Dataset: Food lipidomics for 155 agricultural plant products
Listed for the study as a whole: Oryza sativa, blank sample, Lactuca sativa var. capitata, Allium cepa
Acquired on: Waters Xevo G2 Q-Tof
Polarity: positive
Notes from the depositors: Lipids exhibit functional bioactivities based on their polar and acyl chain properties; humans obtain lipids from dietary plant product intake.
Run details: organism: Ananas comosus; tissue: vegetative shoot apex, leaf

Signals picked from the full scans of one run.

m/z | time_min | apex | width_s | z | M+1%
453.335 | 0.64 | 7.8e2 | 4 | - | -
171.150 | 0.64 | 7.5e2 | 12 | - | -
293.208 | 0.64 | 4.1e2 | 1 | - | -
858.541 | 0.64 | 6.5e2 | 2 | - | -
197.000 | 0.64 | 4.7e2 | 2 | - | -
1200.583 | 0.64 | 4.6e2 | 6 | 1 | 87
268.193 | 0.65 | 1.5e3 | 11 | - | -
998.527 | 0.65 | 7.6e2 | 3 | - | -
609.302 | 0.65 | 5.0e2 | 3 | - | -
989.479 | 0.65 | 4.4e2 | 1 | - | -
912.521 | 0.65 | 3.6e2 | 2 | - | -
899.516 | 0.65 | 1.9e3 | 2 | - | -
727.865 | 0.65 | 3.8e2 | 2 | - | -
270.204 | 0.66 | 1.0e3 | 11 | - | -
647.828 | 0.66 | 4.6e2 | 1 | - | -
171.135 | 0.66 | 3.8e2 | 2 | - | -
727.346 | 0.66 | 4.7e2 | 3 | - | -
577.386 | 0.66 | 3.6e2 | 3 | - | -
870.517 | 0.67 | 5.6e2 | 2 | - | -
726.863 | 0.67 | 1.2e3 | 12 | - | -
826.478 | 0.67 | 5.9e2 | 1 | - | -
839.483 | 0.67 | 5.0e2 | 3 | - | -
144.987 | 0.67 | 4.8e2 | 1 | - | -
900.521 | 0.68 | 9.0e2 | 6 | - | -
899.493 | 0.68 | 8.0e2 | 2 | - | -
1158.583 | 0.68 | 4.5e2 | 3 | - | -
187.062 | 0.68 | 3.9e2 | 1 | - | -
268.189 | 0.68 | 1.9e3 | 4 | - | -
409.141 | 0.68 | 4.6e2 | 1 | - | -
127.040 | 0.68 | 3.9e2 | 8 | - | -
437.338 | 0.69 | 1.1e3 | 3 | - | -
389.125 | 0.69 | 5.3e2 | 2 | - | -
147.044 | 0.69 | 4.8e2 | 4 | - | -
896.497 | 0.69 | 4.1e2 | 5 | - | -
654.338 | 0.69 | 4.0e2 | 4 | - | -
190.962 | 0.69 | 8.8e2 | 3 | - | -
1201.566 | 0.69 | 4.0e2 | 1 | - | -
705.848 | 0.69 | 3.9e2 | 3 | - | -
998.533 | 0.69 | 6.3e2 | 4 | - | -
708.442 | 0.69 | 5.9e2 | 3 | - | -
609.294 | 0.69 | 5.2e2 | 2 | 2 | 59
283.184 | 0.69 | 3.7e2 | 2 | - | -
147.933 | 0.70 | 1.1e3 | 2 | - | -
144.983 | 0.70 | 4.6e2 | 3 | - | -
225.197 | 0.71 | 9.5e2 | 3 | - | -
861.451 | 0.71 | 6.3e2 | 2 | - | -
896.504 | 0.71 | 4.2e2 | 6 | - | -
1159.551 | 0.71 | 4.1e2 | 1 | - | -
207.162 | 0.71 | 3.7e2 | 2 | - | -
1026.522 | 0.71 | 1.4e3 | 4 | 1 | 59
858.522 | 0.71 | 5.6e2 | 2 | - | -
1068.534 | 0.71 | 5.0e2 | 3 | - | -
708.427 | 0.71 | 3.7e2 | 6 | - | -
190.958 | 0.72 | 7.4e2 | 5 | - | -
144.985 | 0.72 | 5.3e2 | 3 | - | -
764.451 | 0.72 | 5.1e2 | 6 | - | -
858.496 | 0.72 | 5.0e2 | 2 | - | -
177.056 | 0.72 | 3.5e2 | 3 | - | -
171.151 | 0.73 | 7.7e2 | 6 | - | -
903.456 | 0.73 | 4.7e2 | 2 | - | -
900.491 | 0.74 | 6.1e2 | 3 | - | -
1200.579 | 0.74 | 4.1e2 | 3 | - | -
765.434 | 0.75 | 6.3e2 | 2 | - | -
118.087 | 0.75 | 5.6e2 | 1 | - | -
438.350 | 0.75 | 4.3e2 | 7 | - | -
181.125 | 0.75 | 3.5e2 | 4 | - | -
652.440 | 0.75 | 1.3e3 | 3 | - | -
455.346 | 0.75 | 8.4e2 | 2 | - | -
182.986 | 0.75 | 4.8e2 | 5 | - | -
726.358 | 0.76 | 1.7e3 | 8 | 1 | 39
227.065 | 0.76 | 1.1e3 | 8 | - | -
437.337 | 0.76 | 8.5e2 | 2 | - | -
288.291 | 0.76 | 6.4e2 | 6 | - | -
900.540 | 0.76 | 6.1e2 | 2 | - | -
727.371 | 0.76 | 5.8e2 | 4 | 2 | 45
984.500 | 0.76 | 6.9e2 | 3 | - | -
295.189 | 0.76 | 3.8e2 | 4 | - | -
155.974 | 0.76 | 3.7e2 | 8 | - | -
1026.534 | 0.76 | 1.4e3 | 5 | - | -
654.840 | 0.76 | 5.0e2 | 5 | - | -
203.034 | 0.76 | 4.8e2 | 2 | - | -
205.070 | 0.76 | 3.7e2 | 7 | - | -
1027.522 | 0.77 | 6.0e2 | 3 | - | -
149.932 | 0.80 | 9.5e2 | 7 | - | -
247.085 | 0.80 | 6.6e2 | 4 | - | -
288.292 | 0.83 | 9.7e2 | 4 | 1 | 20
171.148 | 0.84 | 7.5e2 | 3 | - | -
149.024 | 0.84 | 4.1e2 | 4 | - | -
1026.502 | 0.85 | 3.5e2 | 3 | - | -
391.281 | 0.86 | 4.6e2 | 4 | - | -
942.532 | 0.86 | 5.7e2 | 3 | - | -
188.957 | 0.86 | 7.1e2 | 5 | - | -
868.513 | 0.86 | 3.8e2 | 2 | - | -
170.132 | 0.87 | 7.7e2 | 3 | - | -
764.467 | 0.87 | 4.6e2 | 6 | - | -
940.516 | 0.88 | 1.2e3 | 3 | - | -
1069.524 | 0.88 | 7.9e2 | 2 | - | -
209.190 | 0.88 | 4.1e2 | 2 | - | -
197.001 | 0.89 | 4.0e2 | 4 | - | -
230.250 | 0.89 | 3.8e2 | 2 | - | -
945.500 | 0.89 | 3.6e2 | 4 | - | -
898.505 | 0.90 | 1.2e3 | 2 | - | -
288.288 | 0.90 | 7.6e2 | 2 | - | -
170.128 | 0.92 | 6.6e2 | 3 | - | -
207.158 | 0.92 | 3.7e2 | 5 | - | -
452.328 | 0.92 | 1.2e3 | 2 | 1 | 33
982.528 | 0.93 | 1.2e3 | 2 | - | -
938.503 | 0.93 | 6.8e2 | 1 | - | -
144.984 | 0.93 | 4.5e2 | 4 | - | -
209.151 | 0.93 | 4.0e2 | 2 | - | -
171.147 | 0.94 | 9.2e2 | 5 | - | -
983.543 | 0.94 | 9.5e2 | 5 | 1 | 29
868.498 | 0.94 | 3.6e2 | 4 | - | -
984.537 | 0.95 | 4.1e2 | 4 | - | -
181.123 | 0.95 | 1.4e3 | 7 | 1 | 12
452.321 | 0.95 | 1.4e3 | 4 | 1 | 34
300.184 | 0.95 | 4.4e2 | 2 | - | -
177.055 | 0.95 | 4.2e2 | 1 | - | -
254.282 | 0.95 | 4.0e2 | 1 | - | -
1069.537 | 0.95 | 3.9e2 | 4 | - | -
981.539 | 0.95 | 3.9e2 | 3 | - | -
945.477 | 0.95 | 4.5e2 | 5 | - | -
155.975 | 0.95 | 4.3e2 | 12 | - | -
982.530 | 0.96 | 1.0e3 | 2 | - | -
221.117 | 0.96 | 5.9e2 | 2 | - | -
277.180 | 0.96 | 5.7e2 | 2 | - | -
455.349 | 0.96 | 5.4e2 | 3 | - | -
190.959 | 0.96 | 7.8e2 | 10 | - | -
170.132 | 0.97 | 5.3e2 | 2 | - | -
295.209 | 0.97 | 4.2e2 | 2 | - | -
228.174 | 0.97 | 4.2e2 | 3 | - | -
437.340 | 0.98 | 1.0e3 | 5 | - | -
623.434 | 0.98 | 7.0e2 | 6 | - | -
144.983 | 0.99 | 1.1e3 | 1 | - | -
221.121 | 0.99 | 1.0e3 | 2 | - | -
452.330 | 0.99 | 9.4e2 | 2 | - | -
294.208 | 0.99 | 8.5e2 | 6 | - | -
455.354 | 1.00 | 5.5e2 | 4 | - | -
622.430 | 1.00 | 1.2e3 | 7 | - | -
1069.532 | 1.00 | 4.3e2 | 2 | - | -
171.151 | 1.01 | 8.1e2 | 5 | - | -
941.525 | 1.01 | 7.9e2 | 4 | - | -
197.000 | 1.01 | 3.9e2 | 2 | - | -
188.962 | 1.01 | 1.1e3 | 2 | - | -
293.205 | 1.01 | 3.5e2 | 2 | - | -
170.128 | 1.02 | 1.0e3 | 3 | - | -
980.521 | 1.02 | 7.2e2 | 8 | - | -
295.213 | 1.02 | 4.8e2 | 3 | - | -
981.536 | 1.02 | 3.6e2 | 3 | - | -
277.181 | 1.02 | 4.7e2 | 3 | - | -
221.120 | 1.03 | 1.0e3 | 3 | - | -
1069.196 | 1.03 | 7.4e2 | 2 | 1 | 28
182.985 | 1.03 | 5.4e2 | 2 | - | -
1069.512 | 1.03 | 4.8e2 | 2 | - | -
980.531 | 1.04 | 6.3e2 | 2 | - | -
984.553 | 1.04 | 5.4e2 | 2 | - | -
207.159 | 1.04 | 4.4e2 | 2 | - | -
114.094 | 1.04 | 4.1e2 | 1 | - | -
1069.528 | 1.05 | 6.7e2 | 3 | - | -
171.150 | 1.05 | 8.6e2 | 9 | - | -
188.958 | 1.06 | 1.3e3 | 9 | - | -
294.201 | 1.06 | 7.0e2 | 2 | - | -
439.348 | 1.06 | 6.5e2 | 2 | - | -
277.178 | 1.06 | 3.8e2 | 2 | - | -
984.541 | 1.07 | 7.3e2 | 2 | - | -
1068.859 | 1.07 | 5.6e2 | 3 | 1 | 87
254.284 | 1.07 | 1.0e3 | 6 | - | -
144.985 | 1.07 | 6.4e2 | 3 | - | -
149.025 | 1.07 | 4.2e2 | 6 | - | -
987.496 | 1.08 | 6.5e2 | 3 | - | -
798.494 | 1.08 | 5.5e2 | 4 | - | -
987.480 | 1.09 | 9.2e2 | 6 | - | -
984.526 | 1.09 | 8.3e2 | 2 | - | -
288.253 | 1.10 | 3.8e2 | 1 | - | -
177.053 | 1.10 | 3.6e2 | 5 | - | -
1069.509 | 1.10 | 7.0e2 | 2 | - | -
128.113 | 1.11 | 4.4e2 | 2 | - | -
190.958 | 1.11 | 8.6e2 | 2 | - | -
599.403 | 1.11 | 5.1e2 | 4 | - | -
144.981 | 1.11 | 4.7e2 | 3 | - | -
277.211 | 1.12 | 4.2e2 | 2 | - | -
147.936 | 1.13 | 6.6e2 | 2 | - | -
373.252 | 1.13 | 5.1e2 | 2 | - | -
1069.173 | 1.13 | 5.0e2 | 2 | - | -
988.491 | 1.13 | 3.7e2 | 2 | - | -
988.521 | 1.13 | 4.5e2 | 2 | - | -
984.540 | 1.14 | 9.3e2 | 4 | - | -
196.999 | 1.14 | 5.3e2 | 2 | - | -
190.963 | 1.14 | 4.4e2 | 3 | - | -
391.248 | 1.14 | 4.1e2 | 2 | - | -
147.050 | 1.14 | 3.7e2 | 2 | - | -
149.024 | 1.15 | 5.4e2 | 2 | - | -
190.956 | 1.15 | 7.7e2 | 3 | - | -
798.502 | 1.16 | 3.9e2 | 4 | - | -
297.194 | 1.16 | 7.8e2 | 4 | - | -
114.094 | 1.16 | 6.5e2 | 2 | - | -
293.213 | 1.16 | 5.1e2 | 2 | - | -
197.004 | 1.17 | 4.8e2 | 2 | - | -
213.148 | 1.17 | 4.9e2 | 2 | - | -
275.206 | 1.19 | 4.7e2 | 4 | - | -
277.217 | 1.19 | 1.1e3 | 2 | - | -
161.066 | 1.21 | 4.4e2 | 2 | - | -
297.201 | 1.21 | 4.2e2 | 3 | - | -
293.211 | 1.23 | 5.8e2 | 6 | - | -
105.001 | 1.24 | 4.9e2 | 2 | - | -
309.121 | 1.25 | 1.5e3 | 6 | - | -
316.284 | 1.25 | 1.6e3 | 7 | - | -
317.292 | 1.25 | 5.3e2 | 2 | - | -
301.220 | 1.25 | 3.8e2 | 3 | - | -
171.152 | 1.26 | 1.0e3 | 2 | - | -
267.171 | 1.26 | 5.2e2 | 3 | - | -
616.176 | 1.26 | 5.0e2 | 4 | - | -
293.221 | 1.26 | 4.1e2 | 3 | - | -
599.406 | 1.26 | 3.6e2 | 2 | - | -
188.963 | 1.26 | 6.5e2 | 2 | - | -
144.984 | 1.27 | 6.2e2 | 4 | - | -
200.202 | 1.27 | 3.9e2 | 3 | - | -
209.082 | 1.27 | 7.6e2 | 5 | - | -
822.118 | 1.27 | 4.8e2 | 5 | 3 | 184
197.007 | 1.28 | 4.2e2 | 3 | - | -
823.129 | 1.28 | 4.1e2 | 3 | - | -
155.975 | 1.28 | 6.7e2 | 2 | - | -
616.187 | 1.28 | 5.2e2 | 3 | - | -
265.147 | 1.29 | 3.6e2 | 6 | - | -
279.158 | 1.30 | 2.1e3 | 6 | - | -
199.171 | 1.30 | 4.8e2 | 3 | - | -
279.162 | 1.31 | 1.8e3 | 7 | - | -
205.087 | 1.31 | 1.2e3 | 3 | - | -
171.150 | 1.31 | 7.4e2 | 5 | - | -
111.092 | 1.31 | 3.7e2 | 4 | - | -
182.988 | 1.31 | 3.6e2 | 2 | - | -
147.043 | 1.31 | 4.5e2 | 2 | - | -
111.118 | 1.31 | 3.9e2 | 2 | - | -
170.131 | 1.32 | 9.3e2 | 13 | - | -
391.270 | 1.32 | 3.5e2 | 3 | - | -
167.038 | 1.33 | 4.7e2 | 3 | - | -
197.003 | 1.33 | 3.9e2 | 5 | - | -
190.957 | 1.34 | 7.1e2 | 6 | - | -
952.534 | 1.34 | 7.6e2 | 2 | - | -
518.316 | 1.35 | 6.0e2 | 2 | - | -
281.175 | 1.35 | 4.9e2 | 2 | - | -
277.214 | 1.36 | 4.7e2 | 2 | - | -
147.043 | 1.37 | 3.7e2 | 1 | - | -
952.522 | 1.37 | 1.3e3 | 3 | - | -
128.107 | 1.37 | 7.4e2 | 2 | - | -
316.323 | 1.38 | 6.5e2 | 3 | - | -
197.003 | 1.39 | 4.2e2 | 3 | - | -
953.528 | 1.40 | 7.3e2 | 3 | - | -
190.952 | 1.40 | 4.2e2 | 2 | - | -
149.932 | 1.40 | 1.1e3 | 7 | - | -
365.265 | 1.40 | 5.4e2 | 2 | - | -
957.487 | 1.40 | 4.4e2 | 1 | - | -
365.274 | 1.41 | 7.5e2 | 2 | - | -
144.983 | 1.41 | 4.4e2 | 1 | - | -
169.124 | 1.42 | 5.9e2 | 1 | - | -
190.961 | 1.42 | 5.7e2 | 3 | - | -
954.531 | 1.42 | 4.6e2 | 3 | - | -
170.128 | 1.43 | 8.7e2 | 2 | - | -
279.227 | 1.43 | 7.6e2 | 1 | - | -
196.999 | 1.43 | 5.8e2 | 2 | - | -
213.183 | 1.43 | 4.4e2 | 2 | - | -
129.102 | 1.43 | 3.9e2 | 2 | - | -
279.232 | 1.46 | 9.3e2 | 4 | 1 | 25
277.218 | 1.47 | 1.2e3 | 6 | - | -
295.224 | 1.47 | 1.1e3 | 5 | - | -
1006.805 | 1.48 | 7.5e2 | 4 | - | -
1006.561 | 1.49 | 3.5e2 | 6 | - | -
295.229 | 1.50 | 8.5e2 | 7 | 1 | 14
1006.544 | 1.50 | 5.0e2 | 4 | - | -
409.272 | 1.51 | 1.3e3 | 7 | 1 | 44
278.221 | 1.51 | 4.0e2 | 5 | - | -
170.129 | 1.52 | 6.1e2 | 7 | - | -
118.090 | 1.52 | 4.5e2 | 3 | - | -
353.266 | 1.52 | 4.1e2 | 6 | - | -
301.222 | 1.53 | 4.2e2 | 4 | - | -
278.216 | 1.54 | 3.8e2 | 3 | - | -
207.160 | 1.54 | 3.7e2 | 4 | - | -
149.028 | 1.55 | 4.0e2 | 5 | - | -
199.169 | 1.56 | 4.8e2 | 10 | - | -
170.126 | 1.57 | 7.0e2 | 5 | - | -
149.020 | 1.57 | 4.4e2 | 4 | - | -
585.418 | 1.57 | 3.6e2 | 2 | - | -
608.261 | 1.58 | 6.1e2 | 3 | - | -
207.164 | 1.59 | 3.9e2 | 5 | - | -
845.470 | 1.60 | 3.9e2 | 2 | - | -
521.332 | 1.61 | 7.0e2 | 3 | - | -
584.418 | 1.61 | 1.3e3 | 7 | - | -
181.083 | 1.62 | 5.2e2 | 1 | - | -
842.514 | 1.62 | 4.2e2 | 3 | - | -
510.456 | 1.62 | 4.0e2 | 2 | - | -
478.295 | 1.62 | 4.2e2 | 4 | - | -
129.103 | 1.62 | 3.6e2 | 5 | - | -
171.150 | 1.63 | 9.4e2 | 27 | - | -
190.959 | 1.63 | 7.3e2 | 11 | - | -
188.960 | 1.63 | 1.1e3 | 10 | - | -
391.289 | 1.64 | 4.5e2 | 2 | - | -
607.245 | 1.64 | 4.0e2 | 1 | - | -
147.934 | 1.65 | 1.0e3 | 13 | - | -
144.986 | 1.66 | 3.8e2 | 3 | - | -
521.331 | 1.67 | 9.3e2 | 3 | - | -
199.169 | 1.67 | 5.3e2 | 4 | - | -
149.934 | 1.67 | 1.3e3 | 5 | - | -
147.930 | 1.68 | 8.4e2 | 2 | - | -
227.196 | 1.68 | 4.4e2 | 2 | - | -
521.348 | 1.68 | 6.9e2 | 4 | - | -
478.286 | 1.68 | 5.3e2 | 2 | - | -
409.273 | 1.69 | 1.6e3 | 6 | - | -
883.539 | 1.70 | 5.5e2 | 2 | - | -
633.411 | 1.70 | 5.4e2 | 2 | - | -
183.139 | 1.70 | 1.0e3 | 4 | - | -
883.512 | 1.70 | 7.1e2 | 3 | - | -
415.270 | 1.70 | 4.4e2 | 2 | - | -
147.933 | 1.71 | 1.1e3 | 1 | - | -
190.962 | 1.71 | 9.0e2 | 3 | - | -
114.093 | 1.71 | 5.0e2 | 2 | - | -
478.294 | 1.71 | 8.4e2 | 3 | - | -
280.235 | 1.71 | 5.0e2 | 2 | - | -
619.423 | 1.72 | 1.4e3 | 3 | - | -
155.972 | 1.72 | 8.3e2 | 1 | - | -
149.026 | 1.72 | 7.0e2 | 5 | - | -
521.341 | 1.72 | 7.8e2 | 2 | - | -
298.246 | 1.72 | 6.1e2 | 2 | - | -
672.409 | 1.72 | 4.5e2 | 2 | - | -
882.523 | 1.73 | 1.5e3 | 3 | 1 | 40
215.023 | 1.73 | 5.5e2 | 2 | - | -
199.171 | 1.73 | 4.2e2 | 3 | - | -
303.315 | 1.73 | 4.9e2 | 1 | - | -
181.123 | 1.73 | 4.9e2 | 2 | - | -
326.374 | 1.74 | 5.1e2 | 2 | - | -
882.519 | 1.74 | 1.2e3 | 3 | - | -
584.421 | 1.75 | 5.4e2 | 7 | - | -
538.351 | 1.76 | 4.1e2 | 3 | - | -
301.215 | 1.76 | 3.5e2 | 2 | - | -
556.448 | 1.76 | 3.5e2 | 3 | - | -
274.159 | 1.77 | 8.7e2 | 2 | - | -
619.425 | 1.77 | 5.6e2 | 1 | - | -
169.136 | 1.77 | 3.9e2 | 2 | - | -
298.237 | 1.77 | 9.7e2 | 3 | - | -
327.336 | 1.78 | 1.3e3 | 4 | - | -
188.960 | 1.78 | 1.1e3 | 2 | - | -
170.131 | 1.78 | 8.3e2 | 2 | - | -
190.957 | 1.78 | 7.8e2 | 11 | - | -
280.229 | 1.78 | 5.5e2 | 2 | - | -
199.175 | 1.78 | 3.9e2 | 3 | - | -
190.962 | 1.78 | 6.4e2 | 3 | - | -
410.275 | 1.78 | 4.1e2 | 2 | - | -
340.402 | 1.79 | 4.0e2 | 3 | - | -
274.152 | 1.79 | 8.8e2 | 2 | - | -
547.358 | 1.79 | 8.8e2 | 2 | - | -
355.285 | 1.80 | 3.6e2 | 4 | - | -
532.356 | 1.81 | 1.3e3 | 5 | 1 | 32
574.366 | 1.81 | 5.5e2 | 4 | - | -
545.351 | 1.81 | 2.1e3 | 4 | - | -
518.339 | 1.81 | 2.1e3 | 4 | - | -
546.354 | 1.81 | 1.5e3 | 4 | - | -
520.342 | 1.81 | 7.6e2 | 1 | - | -
838.531 | 1.81 | 5.1e2 | 2 | - | -
575.370 | 1.81 | 4.7e2 | 2 | - | -
149.027 | 1.81 | 3.8e2 | 3 | - | -
171.154 | 1.82 | 4.7e2 | 3 | - | -
547.368 | 1.82 | 4.6e2 | 3 | - | -
228.232 | 1.83 | 1.8e3 | 5 | - | -
547.346 | 1.83 | 4.9e2 | 2 | - | -
468.392 | 1.84 | 3.6e2 | 3 | - | -
607.405 | 1.84 | 3.5e2 | 3 | - | -
149.021 | 1.85 | 4.9e2 | 3 | - | -
774.550 | 1.85 | 4.6e2 | 2 | - | -
151.122 | 1.85 | 3.7e2 | 2 | - | -
149.935 | 1.86 | 8.2e2 | 4 | - | -
747.994 | 1.86 | 6.0e2 | 3 | - | -
118.085 | 1.86 | 5.3e2 | 3 | - | -
578.046 | 1.86 | 5.1e2 | 3 | - | -
111.090 | 1.86 | 4.6e2 | 2 | - | -
730.530 | 1.86 | 5.1e2 | 3 | 1 | 41
424.358 | 1.86 | 4.6e2 | 3 | - | -
619.421 | 1.87 | 7.8e2 | 2 | - | -
770.011 | 1.87 | 5.4e2 | 2 | - | -
681.954 | 1.87 | 4.5e2 | 2 | - | -
791.528 | 1.88 | 9.5e2 | 3 | - | -
792.015 | 1.88 | 8.8e2 | 1 | - | -
563.367 | 1.88 | 7.9e2 | 2 | - | -
563.706 | 1.88 | 3.7e2 | 1 | - | -
592.719 | 1.89 | 5.9e2 | 3 | - | -
424.367 | 1.89 | 5.4e2 | 4 | - | -
543.025 | 1.89 | 5.2e2 | 2 | - | -
344.310 | 1.89 | 1.1e3 | 3 | 1 | 26
283.262 | 1.89 | 7.1e2 | 5 | - | -
548.367 | 1.89 | 7.0e2 | 5 | - | -
924.518 | 1.89 | 4.5e2 | 4 | - | -
557.704 | 1.89 | 4.4e2 | 2 | - | -
725.484 | 1.90 | 1.2e3 | 2 | - | -
1003.064 | 1.90 | 1.1e3 | 3 | - | -
686.504 | 1.90 | 5.0e2 | 2 | - | -
111.094 | 1.90 | 4.2e2 | 4 | - | -
1003.313 | 1.90 | 9.6e2 | 2 | - | -
1336.397 | 1.90 | 7.6e2 | 4 | 1 | 93
478.442 | 1.90 | 7.2e2 | 2 | - | -
1337.072 | 1.90 | 6.4e2 | 5 | - | -
682.468 | 1.90 | 4.6e2 | 2 | - | -
749.008 | 1.90 | 4.1e2 | 2 | - | -
